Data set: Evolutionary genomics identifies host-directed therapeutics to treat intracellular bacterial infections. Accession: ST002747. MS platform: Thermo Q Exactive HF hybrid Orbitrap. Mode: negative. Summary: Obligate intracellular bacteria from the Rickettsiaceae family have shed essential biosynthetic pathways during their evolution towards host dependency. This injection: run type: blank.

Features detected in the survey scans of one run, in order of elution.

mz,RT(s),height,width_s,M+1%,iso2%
1115.8940,644,1.1e5,8,-,-
307.0776,644,9.8e4,12,-,-
519.1496,644,8.9e4,7,-,-
438.2941,644,8.8e4,10,-,-
763.5773,644,8.5e4,21,-,-
310.2833,644,8.0e4,4,-,-
288.9952,644,7.9e4,23,-,-
369.1268,644,7.9e4,3,-,-
433.2547,644,7.5e4,4,-,-
388.2789,644,6.9e4,5,-,-
516.4061,645,1.1e5,8,-,-
223.9842,645,8.7e4,7,-,-
363.2520,645,8.7e4,3,-,-
447.2717,645,8.4e4,18,-,-
917.5506,645,8.1e4,3,-,-
373.0469,645,7.6e4,5,-,-
630.3690,645,6.9e4,18,-,-
232.9243,645,1.5e5,9,-,-
337.2362,645,1.4e5,7,-,-
445.3539,645,1.4e5,7,-,-
910.5222,645,1.1e5,4,-,-
1073.8460,645,9.2e4,13,105,-
609.5581,645,8.2e4,10,-,-
274.1812,645,6.7e4,7,-,-
348.9660,646,9.5e4,21,-,-
461.1599,646,8.8e4,5,-,-
383.1748,646,8.6e4,11,-,-
377.2871,646,8.1e4,3,-,-
759.6175,646,7.0e4,4,-,-
619.4624,646,6.7e4,11,-,-
666.5405,646,1.1e5,20,-,-
298.2468,646,8.8e4,32,-,-
412.1226,646,8.3e4,11,-,-
301.7910,646,2.4e5,4,-,-
704.5563,646,8.0e4,4,-,-
658.3675,647,6.8e4,10,-,-
559.3480,647,2.2e5,48,-,-
517.2999,647,7.6e4,8,-,-
441.2529,648,8.1e4,9,-,-
311.2228,648,7.6e4,5,-,-
